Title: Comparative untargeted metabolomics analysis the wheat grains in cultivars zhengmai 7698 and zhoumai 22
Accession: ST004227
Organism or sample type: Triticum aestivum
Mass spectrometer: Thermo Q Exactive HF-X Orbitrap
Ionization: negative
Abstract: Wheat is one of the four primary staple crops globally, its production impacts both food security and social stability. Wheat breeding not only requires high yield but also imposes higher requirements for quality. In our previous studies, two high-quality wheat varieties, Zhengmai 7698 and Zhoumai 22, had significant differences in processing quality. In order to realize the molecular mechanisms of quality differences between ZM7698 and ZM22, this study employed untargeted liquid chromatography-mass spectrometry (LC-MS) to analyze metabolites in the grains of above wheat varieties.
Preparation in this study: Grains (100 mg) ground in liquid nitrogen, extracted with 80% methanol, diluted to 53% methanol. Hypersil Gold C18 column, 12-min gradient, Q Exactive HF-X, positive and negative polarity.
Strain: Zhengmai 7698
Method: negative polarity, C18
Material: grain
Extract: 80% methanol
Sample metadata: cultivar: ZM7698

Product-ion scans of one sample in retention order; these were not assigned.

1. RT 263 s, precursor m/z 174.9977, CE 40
146.9603 999
118.9652 305

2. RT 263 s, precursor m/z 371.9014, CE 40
300.9994 685
249.0647 999
214.9055 906
122.0245 942
87.0851 420
84.9916 463

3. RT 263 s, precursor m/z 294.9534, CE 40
166.0605 440
164.9281 590
158.9792 911
145.8929 406
130.9832 627
89.0241 848
71.0135 446
59.0130 999
56.0719 377

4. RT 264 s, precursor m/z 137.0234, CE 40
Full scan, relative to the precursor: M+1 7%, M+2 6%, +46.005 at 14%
89.5821 659
84.0658 636
62.3858 999

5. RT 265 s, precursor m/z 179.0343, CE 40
179.0363 114
150.9531 165
134.9870 999
122.9594 49
92.9955 45
90.9970 388
87.0080 31
71.0131 37
59.0127 62

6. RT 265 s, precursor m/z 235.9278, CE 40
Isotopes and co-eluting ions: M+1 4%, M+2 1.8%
214.4730 999
214.4471 246
152.9968 146
140.6773 94
130.8481 91
78.8572 86
77.7068 87
70.1381 91
62.4142 133

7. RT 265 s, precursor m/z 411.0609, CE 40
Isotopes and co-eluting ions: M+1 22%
301.0103 219
300.9783 204
217.0351 340
217.0089 999
96.9598 583
61.9594 165

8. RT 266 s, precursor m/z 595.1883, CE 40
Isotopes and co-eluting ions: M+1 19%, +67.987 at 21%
525.9070 576
301.0064 502
300.9404 495
213.2446 999

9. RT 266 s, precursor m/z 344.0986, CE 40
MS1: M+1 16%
300.9836 733
237.1186 742
226.7844 866
164.0363 999
79.0733 618

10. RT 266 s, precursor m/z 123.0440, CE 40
112.7598 983
111.7135 767
69.5195 943
68.5098 999
63.1442 796
57.8647 861

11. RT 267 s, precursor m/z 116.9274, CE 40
116.9275 999
109.2464 234
106.5746 195
90.0371 200
67.7705 186
64.8948 176
62.3589 255
55.7090 191
55.5164 194
54.3995 182

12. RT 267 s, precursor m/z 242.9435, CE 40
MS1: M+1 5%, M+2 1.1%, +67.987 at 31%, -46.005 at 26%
174.9553 999
146.9602 766
118.9651 173
87.0085 32

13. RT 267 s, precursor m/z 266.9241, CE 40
156.9800 302
151.0453 329
151.0274 999
150.0433 517
142.9478 273
133.0168 264
80.0789 244
70.9108 270
61.0789 239

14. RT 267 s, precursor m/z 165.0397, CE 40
165.0412 32
137.0245 41
136.9313 999
121.0297 62
108.9363 111
96.9692 414
96.9598 551
93.0343 46
78.9580 130
75.0081 42

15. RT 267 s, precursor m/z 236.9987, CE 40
152.9976 999
103.9191 856
78.0769 706
54.9384 598
54.0692 707

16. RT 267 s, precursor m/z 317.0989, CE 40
317.1022 99
300.9914 156
215.2609 332
215.2342 386
207.1494 60
180.9740 84
167.1070 59
142.0513 70
138.1170 62
136.9094 61
133.0807 65
118.0824 71
112.9845 999

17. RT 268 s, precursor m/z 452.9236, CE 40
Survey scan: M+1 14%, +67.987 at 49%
300.9870 999
216.7746 131
112.9855 297
73.0192 136
59.9889 145

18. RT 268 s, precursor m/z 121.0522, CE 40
80.4965 504
76.4913 555
62.6625 461
62.3986 999
58.2108 427
54.9129 422
50.5572 540

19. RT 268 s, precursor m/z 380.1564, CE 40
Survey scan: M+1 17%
380.1601 999
300.9813 523
214.8254 651
214.7761 714
178.1669 502
146.0829 724
131.1035 502

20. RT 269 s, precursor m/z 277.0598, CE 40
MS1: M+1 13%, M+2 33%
221.5252 999
216.5069 399
167.3624 390
161.5836 371
124.4075 372
123.2548 413
109.0396 378
87.6755 343
66.1178 328
61.7206 337

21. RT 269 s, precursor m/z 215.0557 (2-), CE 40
300.9782 247
289.9833 207
260.2693 135
226.0468 131
216.8095 999
187.0633 124
182.2531 135
177.8068 125
170.9022 656
157.8640 140
148.7638 119
147.1511 134
147.0670 527
142.9072 159
126.9127 458
125.8740 133
97.0654 131
92.9956 119
83.0680 120
70.2834 121
62.3782 164
60.4577 131

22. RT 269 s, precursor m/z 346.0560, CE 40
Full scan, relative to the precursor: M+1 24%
300.9821 269
299.7218 262
255.2584 260
215.2561 448
212.7499 225
136.0055 245
78.9583 999

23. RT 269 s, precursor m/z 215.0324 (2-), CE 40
347.7169 239
326.7724 203
221.5331 545
221.5122 212
218.1871 174
188.9958 196
170.9017 999
158.9037 230
147.0667 810
142.9073 375
126.9124 606
102.0818 193
97.0653 220
63.2075 217

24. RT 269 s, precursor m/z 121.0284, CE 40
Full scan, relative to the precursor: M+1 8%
121.0285 999
94.4716 55
81.0361 54
74.3307 51
68.5343 54
64.2178 64
62.4171 90

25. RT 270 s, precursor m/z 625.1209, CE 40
547.5867 147
434.9003 150
300.9879 999
97.9161 129
83.9764 128

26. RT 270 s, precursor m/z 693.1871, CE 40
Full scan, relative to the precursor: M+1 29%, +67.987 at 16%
544.2119 672
496.2097 682
365.4314 664
301.0001 999
189.8134 695
183.9010 635

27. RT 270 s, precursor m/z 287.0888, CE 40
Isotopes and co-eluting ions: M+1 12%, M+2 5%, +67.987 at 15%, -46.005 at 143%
241.0840 999
219.0791 519
218.9849 368
218.1656 210
217.1875 913
217.1604 783
157.0784 760

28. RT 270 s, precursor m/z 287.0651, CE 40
241.9639 189
241.0827 999
219.0797 540
218.9843 293
166.1444 181
157.0779 749

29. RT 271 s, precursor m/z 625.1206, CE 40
505.8485 452
479.9954 501
390.0175 445
300.9886 999
286.0994 541
179.0566 456
154.9061 434
125.0240 615
89.0237 760
69.9300 469
59.0131 494
56.9944 418

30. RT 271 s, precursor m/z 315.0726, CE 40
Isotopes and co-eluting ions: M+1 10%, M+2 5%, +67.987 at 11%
315.0730 999
305.0515 118
301.0070 237
300.9703 223
278.1768 122
153.0198 364
152.0107 557
109.0290 307
108.0206 765
95.9947 112
64.0580 112

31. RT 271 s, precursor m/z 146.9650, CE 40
142.6060 780
138.9444 713
93.8148 929
84.1781 903
62.3784 999
57.0249 635
54.8692 754
52.6885 686
51.1326 686

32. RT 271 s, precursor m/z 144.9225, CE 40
70.8826 714
66.2822 541
62.3877 999
58.4430 615
57.5135 546

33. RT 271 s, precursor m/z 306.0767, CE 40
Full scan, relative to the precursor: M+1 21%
306.0802 260
300.9952 277
259.1418 135
217.8183 999
213.1752 180
144.0449 688
143.0464 186
126.0722 128

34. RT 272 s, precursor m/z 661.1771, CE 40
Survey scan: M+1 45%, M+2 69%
472.0554 67
417.8705 61
301.0031 225
213.8368 999
201.1646 57
122.9114 52
53.9524 51

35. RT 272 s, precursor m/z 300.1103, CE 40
300.1130 923
231.9332 999
216.0184 543
215.9997 654
187.9424 678
92.0502 699

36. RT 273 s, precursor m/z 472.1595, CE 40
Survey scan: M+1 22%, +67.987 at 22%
472.1595 666
220.4887 999
220.4638 646
171.0266 336
102.3947 301
95.6615 300
82.7267 301
56.4129 323
55.9650 334

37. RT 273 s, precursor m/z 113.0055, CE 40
69.2126 536
68.9953 999
66.8104 529
66.2369 551

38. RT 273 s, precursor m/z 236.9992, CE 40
237.0015 938
152.9973 999
151.0412 936
103.9197 565

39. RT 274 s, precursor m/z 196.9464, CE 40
196.9433 163
182.0215 827
168.9930 189
168.9639 262
168.9472 574
167.0361 184
166.9999 270
153.0563 300
152.9507 507
152.8953 287
151.0598 407
140.9503 999
137.0240 180
135.0455 177
130.9928 205
129.0192 236
124.9570 284
123.0085 193
112.9854 267
112.9553 652
96.9603 705
68.9950 218

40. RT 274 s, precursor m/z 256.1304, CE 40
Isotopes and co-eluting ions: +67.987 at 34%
256.1326 999
219.8464 779
160.8886 295
160.8717 326
86.8884 373
60.9552 254

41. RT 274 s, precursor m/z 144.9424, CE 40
112.0965 715
75.6078 563
62.4238 999

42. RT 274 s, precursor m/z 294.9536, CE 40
170.9781 265
164.9284 509
158.9799 765
136.9324 295
130.9840 689
119.0344 401
101.0238 509
89.0241 908
71.0130 500
59.0131 999

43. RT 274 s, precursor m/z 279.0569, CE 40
167.0854 986
161.0269 962
155.9139 929
135.9073 999

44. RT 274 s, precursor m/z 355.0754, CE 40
300.9990 388
284.9488 91
214.0612 495
214.0346 999
205.1151 91
125.9524 99
112.9850 105
68.9944 95

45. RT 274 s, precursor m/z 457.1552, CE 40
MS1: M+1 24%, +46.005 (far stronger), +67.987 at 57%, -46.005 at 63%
214.0652 586
214.0094 999
174.9573 396
153.0199 427

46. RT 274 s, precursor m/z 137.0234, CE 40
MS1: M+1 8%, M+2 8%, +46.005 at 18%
96.9351 799
76.5350 874
64.0519 999
55.4486 747
53.5846 860
53.1753 731
52.6991 819
51.5848 867

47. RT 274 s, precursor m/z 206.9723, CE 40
206.9721 468
162.9821 999
161.0448 176
146.9889 31
118.9919 572
92.9954 57
75.0028 135
73.0286 34

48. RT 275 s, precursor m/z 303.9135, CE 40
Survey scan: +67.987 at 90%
301.0075 932
300.9683 999
279.2601 571
233.7749 478
155.1658 494

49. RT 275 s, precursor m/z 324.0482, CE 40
300.9731 329
266.0928 412
215.0401 999
215.0140 508
210.7694 124
150.0426 378
116.0349 173
103.9616 135
76.8844 124
63.0304 119

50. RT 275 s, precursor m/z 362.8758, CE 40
360.2086 123
301.0038 341
300.9690 161
296.1559 160
295.1065 168
214.8891 486
214.8629 999
158.9801 198
112.1192 108
79.0716 111

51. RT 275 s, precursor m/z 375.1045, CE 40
301.0103 544
300.9788 642
264.1036 463
246.7864 508
218.2735 999
111.0196 493

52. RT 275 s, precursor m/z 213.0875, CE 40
213.0897 844
172.9861 365
145.0701 465
145.0504 478
144.9920 999
106.0262 318
87.0082 799
67.9604 285

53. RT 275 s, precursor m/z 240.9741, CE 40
212.9173 340
212.8952 254
196.9858 327
173.0441 999
153.0567 843
153.0436 215
151.0515 244
150.9154 408
137.0245 326
130.9931 291
104.9534 378
92.9948 268
68.9947 245

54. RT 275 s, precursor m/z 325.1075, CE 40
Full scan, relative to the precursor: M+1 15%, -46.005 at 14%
325.1080 999
300.9962 401
257.0854 97
222.8922 93
202.9938 72
195.0461 142
157.0806 77
145.9686 73
124.0072 195

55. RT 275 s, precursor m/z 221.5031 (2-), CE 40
424.2360 146
312.1466 130
301.0067 244
260.1666 132
216.5872 999
216.5616 220
206.4541 132
206.0229 233
202.9156 230
192.9286 679
180.9936 167
174.9200 435
154.9933 171
153.0180 519
132.9593 145
108.2326 138
103.9195 210
92.9951 177
80.4076 133
71.3627 136
62.3799 144
54.6688 132

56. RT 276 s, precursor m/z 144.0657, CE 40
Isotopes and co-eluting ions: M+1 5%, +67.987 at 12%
126.8853 929
73.8875 824
65.5044 999
63.2936 756
62.3568 833
52.2635 750

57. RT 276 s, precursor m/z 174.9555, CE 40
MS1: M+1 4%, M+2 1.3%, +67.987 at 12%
174.9554 163
146.9603 999
118.9652 294

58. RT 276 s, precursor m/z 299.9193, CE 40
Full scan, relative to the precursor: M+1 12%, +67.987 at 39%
231.9328 999
166.1939 557
99.9253 432

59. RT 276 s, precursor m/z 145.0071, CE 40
93.5703 791
62.3865 999
61.4834 720

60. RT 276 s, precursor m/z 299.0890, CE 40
299.0897 999
137.0244 799
135.0320 575
96.9596 580
